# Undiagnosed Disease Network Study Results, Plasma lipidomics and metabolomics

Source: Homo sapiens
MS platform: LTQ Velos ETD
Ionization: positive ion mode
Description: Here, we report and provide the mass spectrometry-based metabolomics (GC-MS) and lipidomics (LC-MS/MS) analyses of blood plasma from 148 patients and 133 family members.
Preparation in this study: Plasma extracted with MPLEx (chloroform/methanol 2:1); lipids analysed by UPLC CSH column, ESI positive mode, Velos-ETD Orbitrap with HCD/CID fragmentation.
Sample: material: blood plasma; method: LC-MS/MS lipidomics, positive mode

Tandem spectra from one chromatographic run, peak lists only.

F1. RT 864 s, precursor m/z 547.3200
m/z | int
--- | ---
305.1995 | 13
417.3241 | 19
435.2890 | 8
459.4154 | 8
473.4194 | 8
487.2842 | 18
489.2191 | 23
503.2708 | 11
511.4101 | 12
512.3287 | 15
515.4589 | 6
528.6701 | 27
529.4892 | 100
530.3765 | 54

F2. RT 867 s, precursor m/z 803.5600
m/z | int
--- | ---
184.0734 | 100
185.0775 | 8
219.1744 | 37
220.1777 | 29

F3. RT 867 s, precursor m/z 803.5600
m/z | int
--- | ---
184.0179 | 7
203.1488 | 7
204.1519 | 5
219.1208 | 100
220.1459 | 82
221.1442 | 19
730.6025 | 10
784.7219 | 10
785.7729 | 20
786.6664 | 34

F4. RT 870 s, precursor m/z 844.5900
m/z | int
--- | ---
184.0730 | 21
264.3254 | 20
425.2775 | 23
502.4596 | 26
520.8734 | 20
714.4244 | 29
724.7006 | 76
781.6262 | 21
783.4338 | 38
784.6784 | 24
785.6180 | 51
788.4778 | 22
826.5161 | 100
827.6402 | 76

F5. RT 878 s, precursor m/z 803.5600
m/z | int
--- | ---
184.0388 | 25
203.1680 | 7
219.1646 | 100
220.1557 | 78
221.1454 | 23
413.3305 | 23
673.4203 | 6
683.5698 | 22
730.5219 | 10
742.6985 | 6
743.6074 | 13
784.6904 | 7
785.6646 | 28
786.6172 | 36

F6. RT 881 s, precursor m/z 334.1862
m/z | int
--- | ---
99.1045 | 22
101.0762 | 33
109.1308 | 20
123.0843 | 15
125.1617 | 13
138.8386 | 13
149.0972 | 25
167.1252 | 16
169.1346 | 31
171.1661 | 29
215.0680 | 22
299.1660 | 30
316.2230 | 54
317.2515 | 100

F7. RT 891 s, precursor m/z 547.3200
m/z | int
--- | ---
305.2419 | 6
417.3358 | 19
447.3487 | 5
459.2730 | 9
473.2677 | 5
487.2271 | 23
489.3402 | 13
501.3792 | 7
503.3212 | 7
511.4310 | 9
512.3750 | 13
528.6332 | 26
529.4470 | 100
530.3853 | 51

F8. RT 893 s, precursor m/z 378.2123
m/z | int
--- | ---
101.1345 | 22
111.0785 | 19
113.0673 | 25
115.0667 | 25
123.1421 | 14
139.0780 | 16
157.0756 | 57
248.2057 | 28
318.2610 | 30
343.2473 | 24
350.2831 | 15
359.3683 | 37
360.2843 | 77
361.2371 | 100

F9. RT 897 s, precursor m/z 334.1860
m/z | int
--- | ---
97.0696 | 19
101.1256 | 20
111.0875 | 9
113.1373 | 10
115.1203 | 15
149.0513 | 9
157.1011 | 22
167.1657 | 12
169.0744 | 13
215.2047 | 13
271.3183 | 8
299.2332 | 13
316.2418 | 23
317.1939 | 100

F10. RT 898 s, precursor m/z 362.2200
m/z | int
--- | ---
99.1054 | 21
101.1140 | 6
111.1201 | 7
113.1103 | 19
115.0640 | 13
123.1002 | 9
139.0896 | 6
157.1420 | 10
243.2739 | 7
260.1212 | 7
327.2418 | 19
343.3030 | 9
344.4104 | 42
345.2906 | 100

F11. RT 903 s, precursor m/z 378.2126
m/z | int
--- | ---
97.1177 | 26
99.0730 | 54
111.1516 | 17
113.0548 | 33
115.0943 | 36
141.0395 | 27
157.0814 | 51
195.1823 | 24
248.1728 | 17
318.1711 | 26
343.2231 | 21
359.2736 | 23
360.3202 | 83
361.2152 | 100

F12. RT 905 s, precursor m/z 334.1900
m/z | int
--- | ---
99.1331 | 23
101.1297 | 25
109.1150 | 13
113.0424 | 19
115.1107 | 23
149.0743 | 26
157.0719 | 22
167.0712 | 15
169.1623 | 18
171.1147 | 26
215.1115 | 20
299.1230 | 32
316.2530 | 49
317.1213 | 100

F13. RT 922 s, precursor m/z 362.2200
m/z | int
--- | ---
99.0982 | 15
101.1348 | 10
113.0645 | 13
115.0459 | 7
123.1048 | 8
132.0955 | 13
157.0684 | 12
171.1547 | 7
231.2924 | 9
260.2091 | 10
302.3025 | 9
327.0100 | 13
344.4153 | 39
345.2144 | 100

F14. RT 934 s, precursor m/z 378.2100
m/z | int
--- | ---
99.0956 | 38
111.0740 | 30
113.1292 | 26
115.0964 | 30
123.1582 | 24
157.1353 | 41
195.0937 | 23
248.2674 | 21
318.1921 | 27
343.2460 | 29
359.4290 | 31
360.2965 | 100
361.2463 | 90
369.2568 | 29

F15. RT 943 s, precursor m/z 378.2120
m/z | int
--- | ---
95.1295 | 14
111.1288 | 18
113.0954 | 37
115.0839 | 35
123.0941 | 22
141.1660 | 24
142.1741 | 18
157.1347 | 39
195.1595 | 15
248.2763 | 31
318.1927 | 25
343.1555 | 26
360.3611 | 80
361.1983 | 100

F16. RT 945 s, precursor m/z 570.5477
m/z | int
--- | ---
123.0857 | 5
135.0867 | 8
137.1018 | 5
149.1319 | 5
225.1913 | 44
254.3085 | 17
272.2956 | 100
311.3859 | 7
328.3543 | 13
496.5122 | 13
513.3151 | 4
514.3645 | 22
552.3156 | 6
553.4338 | 24

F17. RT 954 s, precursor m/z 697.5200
m/z | int
--- | ---
146.9820 | 9
514.4597 | 90
515.4630 | 5
638.4528 | 100
639.4565 | 6
697.5269 | 20

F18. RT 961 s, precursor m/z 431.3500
m/z | int
--- | ---
163.1444 | 19
164.0689 | 13
165.1066 | 100
166.0892 | 64
167.0898 | 83
177.1388 | 8
205.1658 | 22
206.1192 | 18
207.0641 | 21
221.1566 | 11
402.4076 | 31
403.3985 | 29
412.4370 | 35
413.3960 | 60

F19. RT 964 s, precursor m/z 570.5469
m/z | int
--- | ---
123.1114 | 5
135.0718 | 9
137.1299 | 6
149.1176 | 6
207.2243 | 5
225.2115 | 50
254.2851 | 19
272.3078 | 100
311.3343 | 4
328.3322 | 12
496.5922 | 13
553.4631 | 15

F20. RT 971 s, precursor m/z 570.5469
m/z | int
--- | ---
121.0907 | 6
123.0848 | 4
135.1319 | 10
149.1535 | 6
207.1729 | 4
225.1821 | 46
271.3305 | 7
272.2907 | 100
328.3819 | 14
496.5577 | 13
553.4565 | 6

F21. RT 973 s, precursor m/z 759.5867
m/z | int
--- | ---
281.1020 | 71
282.1125 | 34
299.1416 | 35
503.2154 | 50
504.1979 | 68
572.6323 | 47
621.1115 | 67
635.5002 | 92
699.6144 | 76
700.5513 | 42
701.5519 | 46
715.7214 | 75
741.5732 | 100
742.5312 | 48

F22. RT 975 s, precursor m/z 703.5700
m/z | int
--- | ---
184.0522 | 100
185.0303 | 20
684.5773 | 13
685.5956 | 4

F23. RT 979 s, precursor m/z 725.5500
m/z | int
--- | ---
146.9822 | 12
540.4773 | 18
541.4793 | 99
542.4824 | 35
664.4686 | 9
665.4721 | 100
666.4758 | 43
725.5500 | 12

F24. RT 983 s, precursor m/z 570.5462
m/z | int
--- | ---
123.1407 | 7
135.0907 | 11
149.0478 | 7
215.1143 | 12
225.2060 | 50
254.2870 | 20
271.2863 | 8
272.3004 | 100
311.3086 | 23
328.3503 | 14
371.2891 | 9
496.5345 | 11
552.5050 | 18
553.4650 | 75

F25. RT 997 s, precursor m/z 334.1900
m/z | int
--- | ---
97.1157 | 28
99.0833 | 21
101.0580 | 27
109.1224 | 16
113.0242 | 32
115.1213 | 26
123.1280 | 17
149.1014 | 21
157.1315 | 16
171.1114 | 21
215.1354 | 29
298.9984 | 29
316.1766 | 51
317.2827 | 100

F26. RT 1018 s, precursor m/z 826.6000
m/z | int
--- | ---
184.0648 | 100
643.5302 | 11
766.6973 | 7
767.6047 | 72

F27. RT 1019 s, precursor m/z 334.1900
m/z | int
--- | ---
101.1229 | 32
109.1315 | 26
113.1393 | 27
115.0734 | 20
139.1503 | 8
149.1895 | 28
155.1267 | 11
157.1873 | 28
169.1195 | 26
215.1154 | 47
274.2056 | 19
299.2478 | 16
316.2775 | 51
317.1972 | 100

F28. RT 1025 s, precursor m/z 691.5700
m/z | int
--- | ---
184.0735 | 100
185.0771 | 26
186.0777 | 11

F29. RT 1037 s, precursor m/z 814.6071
m/z | int
--- | ---
113.0712 | 7
146.9816 | 31
159.8421 | 7
184.0736 | 100
193.2308 | 7
411.2057 | 8
502.3155 | 7
526.3325 | 8
609.4890 | 18
613.4655 | 7
631.4696 | 75
687.2656 | 7
752.2984 | 8
755.4646 | 12

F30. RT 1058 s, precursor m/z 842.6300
m/z | int
--- | ---
600.3268 | 6
603.6313 | 8
783.6553 | 20
784.6472 | 60
804.6669 | 100
805.6208 | 21

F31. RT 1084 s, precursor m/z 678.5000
m/z | int
--- | ---
95.0854 | 5
133.0863 | 4
184.0735 | 100
311.2907 | 5
535.4726 | 10
536.4783 | 11
537.4785 | 76
678.4924 | 8

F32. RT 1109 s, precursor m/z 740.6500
m/z | int
--- | ---
184.0536 | 100
185.0459 | 22
186.0546 | 7
599.5486 | 9
710.8527 | 10
722.7110 | 13

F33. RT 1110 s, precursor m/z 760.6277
m/z | int
--- | ---
146.9820 | 10
184.0736 | 19
185.0771 | 4
577.5634 | 100
701.5566 | 48

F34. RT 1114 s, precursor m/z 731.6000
m/z | int
--- | ---
184.0734 | 100
185.0770 | 26
186.0776 | 11

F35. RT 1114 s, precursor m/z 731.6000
m/z | int
--- | ---
184.0372 | 100
185.0925 | 31
186.0614 | 11
713.6545 | 16

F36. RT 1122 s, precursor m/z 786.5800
m/z | int
--- | ---
124.9999 | 4
184.0736 | 100
185.0771 | 39
186.0779 | 39
187.0814 | 8
645.4855 | 5

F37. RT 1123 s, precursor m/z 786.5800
m/z | int
--- | ---
184.0608 | 100
185.0511 | 43
186.0576 | 39
187.0704 | 6
645.5609 | 18
743.5209 | 27

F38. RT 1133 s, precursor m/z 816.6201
m/z | int
--- | ---
184.0509 | 13
675.6602 | 15
757.6834 | 4
758.6494 | 100
799.7312 | 5

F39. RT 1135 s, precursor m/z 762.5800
m/z | int
--- | ---
184.0735 | 100
185.0771 | 41
186.0778 | 41
187.0814 | 8

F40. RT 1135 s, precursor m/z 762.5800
m/z | int
--- | ---
184.0751 | 100
185.0743 | 49
186.0764 | 47
187.0714 | 10

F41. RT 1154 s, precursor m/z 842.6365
m/z | int
--- | ---
101.9932 | 5
146.9819 | 36
184.0735 | 40
202.8566 | 4
240.8136 | 4
301.7229 | 4
397.8652 | 5
416.7831 | 4
543.2915 | 4
571.4180 | 4
637.5198 | 16
659.5009 | 100
783.4949 | 14

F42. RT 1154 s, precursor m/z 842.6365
m/z | int
--- | ---
659.6312 | 11
783.5430 | 100
784.6415 | 76

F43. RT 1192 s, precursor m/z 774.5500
m/z | int
--- | ---
184.0371 | 100
185.0577 | 20
186.1412 | 4
385.3092 | 9
390.2914 | 23
756.6925 | 6

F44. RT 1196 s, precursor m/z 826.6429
m/z | int
--- | ---
184.1967 | 11
462.3751 | 10
463.2190 | 9
548.4257 | 7
641.8059 | 7
766.7234 | 14
767.6735 | 69
768.7184 | 100
777.6824 | 11
791.3323 | 9
794.6451 | 10
808.0911 | 8
808.7600 | 10
809.6481 | 9

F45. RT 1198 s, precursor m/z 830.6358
m/z | int
--- | ---
146.9820 | 18
184.0733 | 100
185.0760 | 6
201.7868 | 4
386.3774 | 4
445.2749 | 5
502.3594 | 4
625.6248 | 4
647.4338 | 17
647.5661 | 39
665.8385 | 4
771.5582 | 7

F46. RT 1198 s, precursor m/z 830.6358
m/z | int
--- | ---
184.1460 | 5
504.4157 | 5
647.4927 | 19
771.5234 | 100
772.6354 | 58
790.6606 | 6
794.6002 | 10

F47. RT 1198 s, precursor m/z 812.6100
m/z | int
--- | ---
184.0678 | 100
185.0621 | 19
752.5912 | 21
753.5873 | 10

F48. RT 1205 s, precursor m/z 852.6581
m/z | int
--- | ---
464.4750 | 5
490.5245 | 7
551.4617 | 5
711.5425 | 5
721.8289 | 8
734.7191 | 5
735.6859 | 36
792.7175 | 7
793.5804 | 47
794.7372 | 100
816.7169 | 9
817.6394 | 8
835.2902 | 12
852.6683 | 36

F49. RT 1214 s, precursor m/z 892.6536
m/z | int
--- | ---
760.6395 | 23
761.6560 | 100
834.7152 | 42

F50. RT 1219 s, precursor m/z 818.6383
m/z | int
--- | ---
184.0674 | 18
690.3524 | 4
758.6653 | 5
759.6761 | 33
760.6572 | 100

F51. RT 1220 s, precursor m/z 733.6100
m/z | int
--- | ---
184.0980 | 100
185.0675 | 28
186.0823 | 12
715.2014 | 5
715.8483 | 18

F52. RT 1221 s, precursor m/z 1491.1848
m/z | int
--- | ---
731.6198 | 58
760.6342 | 86
774.6478 | 9
943.0919 | 10
943.7001 | 100

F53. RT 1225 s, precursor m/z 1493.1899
m/z | int
--- | ---
731.6964 | 33
732.7044 | 48
733.7340 | 31
760.6021 | 42
761.7515 | 66
762.7156 | 33
774.7775 | 5
775.7725 | 6
943.7614 | 40
944.7139 | 100
945.7639 | 53

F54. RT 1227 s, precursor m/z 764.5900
m/z | int
--- | ---
184.0735 | 100
185.0770 | 42
186.0777 | 42
187.0813 | 9

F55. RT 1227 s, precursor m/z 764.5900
m/z | int
--- | ---
184.0494 | 100
185.0602 | 47
186.0730 | 52
187.0503 | 11
636.9951 | 5
721.5591 | 4

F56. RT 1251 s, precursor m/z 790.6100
m/z | int
--- | ---
184.0735 | 100
185.0771 | 41
186.0778 | 43
187.0813 | 8

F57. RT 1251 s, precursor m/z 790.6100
m/z | int
--- | ---
184.0609 | 100
185.0693 | 37
186.0646 | 31
187.1061 | 6

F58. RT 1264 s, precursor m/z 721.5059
m/z | int
--- | ---
127.8635 | 4
184.0735 | 100
185.0773 | 17
186.0790 | 6
280.2993 | 12

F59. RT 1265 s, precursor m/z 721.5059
m/z | int
--- | ---
184.1195 | 100
184.9997 | 18
543.3493 | 4
575.6242 | 13
597.6011 | 20
663.6031 | 19
703.4392 | 12
704.6403 | 8

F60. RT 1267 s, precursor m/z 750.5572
m/z | int
--- | ---
184.0673 | 100
185.0510 | 20
186.0857 | 4
364.2844 | 9
390.3765 | 6
392.3010 | 11
625.6037 | 51
626.6317 | 32
663.5573 | 6
706.5846 | 5
707.6718 | 4
732.6727 | 4

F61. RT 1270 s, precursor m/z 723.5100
m/z | int
--- | ---
184.0508 | 41
185.1384 | 42
186.0741 | 22
576.6366 | 19
577.6135 | 15
598.5628 | 46
599.6978 | 57
603.6793 | 11
625.7320 | 74
663.5165 | 82
664.6555 | 100
704.9409 | 13
705.6891 | 49
706.7228 | 26

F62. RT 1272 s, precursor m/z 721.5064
m/z | int
--- | ---
184.0735 | 100
185.0769 | 29
186.0777 | 16

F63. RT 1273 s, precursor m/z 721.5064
m/z | int
--- | ---
184.0625 | 100
185.1105 | 27
186.1385 | 11
479.3593 | 4
480.4077 | 6

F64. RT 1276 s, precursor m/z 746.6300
m/z | int
--- | ---
184.0630 | 100
185.0497 | 15
603.5964 | 6
604.6227 | 11
605.6029 | 57
728.7308 | 7

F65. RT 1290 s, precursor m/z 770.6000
m/z | int
--- | ---
184.0677 | 39
629.5908 | 6
709.8037 | 13
710.6047 | 100
711.5333 | 32

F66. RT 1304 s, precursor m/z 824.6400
m/z | int
--- | ---
184.0082 | 100
185.0066 | 24
186.0818 | 7
640.5858 | 11
641.5628 | 12
681.8177 | 4
764.5932 | 55
765.5504 | 75
824.6290 | 13

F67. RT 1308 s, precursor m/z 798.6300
m/z | int
--- | ---
184.0651 | 100
185.0365 | 14

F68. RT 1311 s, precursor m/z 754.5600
m/z | int
--- | ---
361.2687 | 17
362.2885 | 25
363.3049 | 15
392.2823 | 68
393.3150 | 100
394.3101 | 52
735.6765 | 8
736.6324 | 38

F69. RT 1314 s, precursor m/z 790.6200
m/z | int
--- | ---
184.0889 | 100
184.9940 | 16
747.4871 | 11

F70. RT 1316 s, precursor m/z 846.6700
m/z | int
--- | ---
184.0538 | 45
524.4272 | 5
786.6331 | 20
787.6661 | 45
788.7009 | 100

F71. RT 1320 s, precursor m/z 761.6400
m/z | int
--- | ---
184.0417 | 100
185.0490 | 28
186.1113 | 9
742.7911 | 4
743.7127 | 21

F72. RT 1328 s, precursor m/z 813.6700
m/z | int
--- | ---
184.0864 | 100
185.0436 | 16
753.6308 | 10
794.7689 | 23
795.8590 | 4

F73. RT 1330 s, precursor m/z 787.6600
m/z | int
--- | ---
184.0726 | 100
185.0815 | 28
186.1565 | 7
768.7672 | 5
769.8557 | 23

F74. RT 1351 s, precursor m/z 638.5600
m/z | int
--- | ---
135.1581 | 7
259.7758 | 6
283.2633 | 100
311.2944 | 95
337.2753 | 9
338.2798 | 15
339.2852 | 16
340.2933 | 22
341.2950 | 9
349.0138 | 6
445.2396 | 6
572.3456 | 6
603.5247 | 20
620.5987 | 18

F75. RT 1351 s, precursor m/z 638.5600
m/z | int
--- | ---
283.2559 | 8
311.2732 | 9
337.2651 | 6
338.3012 | 13
339.2944 | 18
340.3119 | 15
341.2939 | 11
603.5173 | 100
620.6595 | 11
621.5793 | 91

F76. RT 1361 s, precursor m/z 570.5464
m/z | int
--- | ---
121.1000 | 5
123.1003 | 5
135.1535 | 10
137.1257 | 7
149.1681 | 6
158.2075 | 5
207.2156 | 6
225.2399 | 49
272.3233 | 100
299.2707 | 43
328.3375 | 12
496.5761 | 10
553.6234 | 7

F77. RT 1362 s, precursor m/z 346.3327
m/z | int
--- | ---
95.0909 | 11
99.1304 | 5
109.0591 | 6
111.1409 | 7
121.1176 | 17
125.0828 | 5
135.0660 | 19
136.1086 | 6
149.1039 | 13
163.1827 | 5
254.2587 | 52
271.2968 | 16
272.2622 | 100
328.3432 | 5

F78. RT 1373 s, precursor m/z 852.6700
m/z | int
--- | ---
184.0922 | 100
185.0486 | 18
792.6823 | 12
793.7563 | 8

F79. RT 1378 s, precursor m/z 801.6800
m/z | int
--- | ---
184.0813 | 100
185.0618 | 12
782.7899 | 11
783.8008 | 5

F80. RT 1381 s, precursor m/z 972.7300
m/z | int
--- | ---
630.6683 | 62
648.6844 | 8
792.7466 | 4
954.8187 | 100

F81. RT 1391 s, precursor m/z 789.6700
m/z | int
--- | ---
184.0942 | 100
185.0196 | 17
770.6765 | 17
771.7553 | 7

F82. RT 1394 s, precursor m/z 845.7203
m/z | int
--- | ---
184.0433 | 83
460.5117 | 14
461.3477 | 19
589.5446 | 13
603.5348 | 12
607.4597 | 37
662.5045 | 12
683.7706 | 14
786.7099 | 16
787.6265 | 17
809.7832 | 24
816.7198 | 28
827.7976 | 100
828.6975 | 21

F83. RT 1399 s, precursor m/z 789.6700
m/z | int
--- | ---
184.0535 | 100
185.0501 | 19
186.0562 | 4
770.6916 | 16
771.7213 | 9

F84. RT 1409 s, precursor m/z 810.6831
m/z | int
--- | ---
146.9818 | 19
184.0734 | 100
626.5838 | 86
627.5880 | 71
750.5776 | 36
751.5812 | 32

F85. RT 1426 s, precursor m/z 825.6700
m/z | int
--- | ---
146.9821 | 9
640.6015 | 11
641.6050 | 49
642.6078 | 73
765.5974 | 50
766.5994 | 100
825.6755 | 25

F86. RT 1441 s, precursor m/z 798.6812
m/z | int
--- | ---
184.0736 | 100
185.0775 | 7
264.2685 | 13

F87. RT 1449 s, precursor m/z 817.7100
m/z | int
--- | ---
184.0621 | 100
185.0592 | 24
186.0758 | 7
798.7754 | 7
799.7764 | 24

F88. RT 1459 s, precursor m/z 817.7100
m/z | int
--- | ---
184.0531 | 100
185.0805 | 23
186.0953 | 10
799.8334 | 29

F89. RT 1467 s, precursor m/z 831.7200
m/z | int
--- | ---
184.0283 | 100
185.0321 | 26
186.0478 | 9
812.8335 | 5
813.7593 | 32
831.7217 | 16

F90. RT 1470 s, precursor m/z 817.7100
m/z | int
--- | ---
184.0516 | 100
799.7990 | 12

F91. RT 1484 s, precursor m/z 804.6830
m/z | int
--- | ---
184.0578 | 100
787.6461 | 5
804.6896 | 13
